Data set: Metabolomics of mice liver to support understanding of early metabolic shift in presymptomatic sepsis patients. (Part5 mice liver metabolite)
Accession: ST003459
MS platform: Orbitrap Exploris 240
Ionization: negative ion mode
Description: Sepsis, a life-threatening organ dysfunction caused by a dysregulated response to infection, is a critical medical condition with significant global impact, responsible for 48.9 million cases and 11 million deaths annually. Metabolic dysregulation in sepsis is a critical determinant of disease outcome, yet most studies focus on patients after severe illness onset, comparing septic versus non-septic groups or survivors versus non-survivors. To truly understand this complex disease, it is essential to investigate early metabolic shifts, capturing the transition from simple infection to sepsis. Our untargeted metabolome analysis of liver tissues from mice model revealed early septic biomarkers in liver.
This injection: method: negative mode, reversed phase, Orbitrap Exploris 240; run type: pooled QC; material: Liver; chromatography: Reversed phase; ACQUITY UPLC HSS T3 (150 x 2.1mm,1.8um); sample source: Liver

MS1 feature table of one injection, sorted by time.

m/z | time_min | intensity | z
325.907 | 8.42 | 3.9e4 | -
328.213 | 8.43 | 1.6e5 | -
286.051 | 8.43 | 8.6e4 | -
143.935 | 8.44 | 1.5e5 | -
159.897 | 8.44 | 1.4e5 | -
453.787 | 8.44 | 6.8e4 | -
688.752 | 8.44 | 6.5e4 | -
556.219 | 8.44 | 5.9e4 | -
88.933 | 8.44 | 5.9e4 | -
145.923 | 8.44 | 5.8e4 | -
556.817 | 8.44 | 5.4e4 | -
174.926 | 8.44 | 5.4e4 | -
171.947 | 8.44 | 4.3e4 | -
123.902 | 8.46 | 2.1e5 | -
238.937 | 8.46 | 1.1e5 | -
176.909 | 8.46 | 8.5e4 | -
325.833 | 8.46 | 5.7e4 | -
170.910 | 8.46 | 5.6e4 | -
175.962 | 8.46 | 4.5e4 | -
436.132 | 8.46 | 4.3e4 | -
476.776 | 8.47 | 1.7e5 | -
299.234 | 8.47 | 8.5e4 | -
622.707 | 8.47 | 5.9e4 | -
478.777 | 8.47 | 5.6e4 | -
121.923 | 8.47 | 4.2e4 | -
536.805 | 8.48 | 5.5e4 | -
103.920 | 8.48 | 4.7e4 | -
212.921 | 8.48 | 4.4e4 | -
410.812 | 8.48 | 4.2e4 | -
618.764 | 8.49 | 1.9e5 | -
521.774 | 8.49 | 1.2e5 | -
102.934 | 8.49 | 8.0e4 | -
302.912 | 8.49 | 6.0e4 | -
161.894 | 8.49 | 4.9e4 | -
738.767 | 8.49 | 4.7e4 | -
219.951 | 8.50 | 8.9e4 | -
511.828 | 8.50 | 5.6e4 | -
387.286 | 8.50 | 5.4e4 | -
489.825 | 8.50 | 4.3e4 | -
221.843 | 8.50 | 4.1e4 | -
207.837 | 8.51 | 2.9e5 | -
203.886 | 8.51 | 2.5e5 | -
169.925 | 8.51 | 2.4e5 | -
279.906 | 8.51 | 2.2e5 | -
333.136 | 8.51 | 2.1e5 | -
252.916 | 8.51 | 2.0e5 | -
350.125 | 8.51 | 1.8e5 | -
129.867 | 8.51 | 1.5e5 | -
388.874 | 8.51 | 1.4e5 | -
240.872 | 8.51 | 1.3e5 | -
223.901 | 8.51 | 1.3e5 | -
401.123 | 8.51 | 1.1e5 | -
130.937 | 8.51 | 8.4e4 | -
271.929 | 8.51 | 7.9e4 | -
228.908 | 8.51 | 7.8e4 | -
216.864 | 8.51 | 7.4e4 | -
589.762 | 8.51 | 7.2e4 | -
283.856 | 8.51 | 6.8e4 | -
479.066 | 8.51 | 6.4e4 | -
106.944 | 8.51 | 5.9e4 | -
338.874 | 8.51 | 5.2e4 | -
171.879 | 8.51 | 5.0e4 | -
184.856 | 8.51 | 5.0e4 | -
484.834 | 8.51 | 4.7e4 | -
295.882 | 8.51 | 4.3e4 | -
538.826 | 8.51 | 3.8e4 | -
458.862 | 8.51 | 3.8e4 | -
187.861 | 8.52 | 1.1e5 | -
271.893 | 8.52 | 8.3e4 | -
173.909 | 8.52 | 7.8e4 | -
517.969 | 8.52 | 6.6e4 | -
222.901 | 8.52 | 6.2e4 | -
523.775 | 8.52 | 5.8e4 | -
172.894 | 8.52 | 5.3e4 | -
190.888 | 8.52 | 4.7e4 | -
203.906 | 8.53 | 3.0e5 | -
149.887 | 8.53 | 2.3e5 | -
183.848 | 8.53 | 2.1e5 | -
349.836 | 8.53 | 1.9e5 | -
126.881 | 8.53 | 1.9e5 | -
239.903 | 8.53 | 9.0e4 | -
316.801 | 8.53 | 6.7e4 | -
210.867 | 8.53 | 6.2e4 | -
324.835 | 8.54 | 5.6e4 | -
327.831 | 8.54 | 4.6e4 | -
193.857 | 8.55 | 7.1e4 | -
647.046 | 8.55 | 4.9e4 | -
365.140 | 8.57 | 1.7e5 | 1
511.071 | 8.57 | 4.8e4 | -
579.059 | 8.57 | 4.2e4 | -
226.892 | 8.58 | 1.8e5 | -
534.805 | 8.58 | 1.4e5 | -
114.918 | 8.58 | 9.6e4 | -
433.128 | 8.58 | 6.1e4 | -
235.858 | 8.58 | 5.8e4 | -
382.131 | 8.58 | 5.4e4 | -
443.083 | 8.58 | 5.0e4 | -
309.153 | 8.58 | 4.6e4 | -
243.890 | 8.59 | 1.8e5 | -
163.847 | 8.59 | 1.2e5 | -
443.831 | 8.59 | 1.1e5 | -
622.761 | 8.59 | 5.6e4 | -
126.874 | 8.59 | 3.9e4 | -
205.840 | 8.60 | 2.9e5 | -
101.941 | 8.60 | 2.9e5 | -
157.899 | 8.60 | 2.2e5 | -
158.908 | 8.60 | 2.1e5 | -
142.914 | 8.60 | 1.9e5 | -
150.877 | 8.60 | 1.5e5 | -
214.867 | 8.60 | 1.3e5 | -
293.885 | 8.60 | 1.2e5 | -
161.850 | 8.60 | 1.0e5 | -
223.902 | 8.60 | 1.0e5 | -
186.904 | 8.60 | 9.8e4 | -
230.843 | 8.60 | 9.6e4 | -
122.894 | 8.60 | 9.5e4 | -
656.715 | 8.60 | 8.4e4 | -
511.793 | 8.60 | 8.0e4 | -
121.904 | 8.60 | 5.8e4 | -
212.911 | 8.60 | 5.8e4 | -
197.902 | 8.60 | 5.4e4 | -
93.909 | 8.60 | 5.3e4 | -
241.914 | 8.60 | 5.1e4 | -
200.859 | 8.60 | 5.1e4 | -
171.947 | 8.60 | 4.2e4 | -
165.844 | 8.60 | 4.1e4 | -
289.934 | 8.61 | 2.2e5 | -
119.908 | 8.61 | 1.9e5 | -
228.846 | 8.61 | 1.5e5 | -
133.907 | 8.61 | 1.4e5 | -
209.834 | 8.61 | 9.9e4 | -
219.951 | 8.61 | 8.7e4 | -
163.897 | 8.61 | 8.6e4 | -
191.860 | 8.61 | 7.9e4 | -
83.931 | 8.61 | 5.5e4 | -
233.861 | 8.62 | 9.0e4 | -
233.155 | 8.62 | 7.3e4 | -
525.808 | 8.62 | 7.1e4 | -
309.857 | 8.62 | 4.7e4 | -
260.917 | 8.62 | 4.6e4 | -
289.895 | 8.62 | 4.2e4 | -
394.817 | 8.62 | 3.9e4 | -
160.893 | 8.62 | 3.8e4 | -
529.803 | 8.63 | 2.0e5 | -
178.978 | 8.63 | 1.6e5 | -
303.913 | 8.63 | 1.3e5 | -
488.829 | 8.63 | 7.8e4 | -
242.888 | 8.63 | 7.5e4 | -
515.824 | 8.63 | 7.0e4 | -
102.933 | 8.63 | 6.8e4 | -
673.743 | 8.63 | 4.4e4 | -
312.851 | 8.64 | 8.5e4 | -
209.923 | 8.64 | 6.7e4 | -
163.978 | 8.65 | 4.7e4 | -
505.801 | 8.65 | 4.2e4 | -
213.873 | 8.66 | 8.7e4 | -
180.906 | 8.66 | 8.6e4 | -
136.902 | 8.66 | 6.3e4 | -
384.935 | 8.66 | 5.7e4 | -
269.877 | 8.66 | 5.6e4 | -
190.933 | 8.66 | 5.2e4 | -
604.792 | 8.66 | 4.8e4 | -
143.932 | 8.66 | 4.1e4 | -
219.863 | 8.68 | 1.8e5 | -
123.878 | 8.68 | 1.0e5 | -
281.903 | 8.68 | 8.3e4 | -
284.878 | 8.68 | 4.5e4 | -
498.785 | 8.68 | 4.5e4 | -
141.913 | 8.68 | 4.5e4 | -
171.886 | 8.68 | 4.2e4 | -
448.132 | 8.69 | 7.3e4 | -
544.819 | 8.69 | 4.1e4 | -
193.877 | 8.70 | 2.5e5 | -
313.239 | 8.70 | 2.3e5 | -
172.868 | 8.70 | 1.4e5 | -
185.845 | 8.70 | 1.3e5 | -
620.764 | 8.70 | 1.0e5 | -
458.161 | 8.70 | 8.9e4 | -
216.883 | 8.70 | 7.6e4 | -
189.858 | 8.70 | 6.5e4 | -
164.836 | 8.70 | 5.5e4 | -
660.824 | 8.70 | 4.7e4 | -
616.769 | 8.70 | 3.9e4 | -
393.894 | 8.71 | 5.5e4 | -
238.858 | 8.71 | 5.5e4 | -
205.883 | 8.71 | 5.3e4 | -
121.923 | 8.71 | 3.9e4 | -
178.904 | 8.71 | 3.9e4 | -
247.902 | 8.72 | 9.0e4 | -
339.807 | 8.72 | 5.2e4 | -
358.841 | 8.72 | 4.4e4 | -
147.942 | 8.72 | 4.2e4 | -
209.919 | 8.72 | 3.8e4 | -
219.951 | 8.73 | 7.9e4 | -
102.934 | 8.73 | 7.6e4 | -
524.775 | 8.73 | 4.9e4 | -
198.932 | 8.73 | 4.8e4 | -
514.894 | 8.74 | 5.3e4 | -
175.910 | 8.74 | 5.3e4 | -
325.906 | 8.74 | 4.0e4 | -
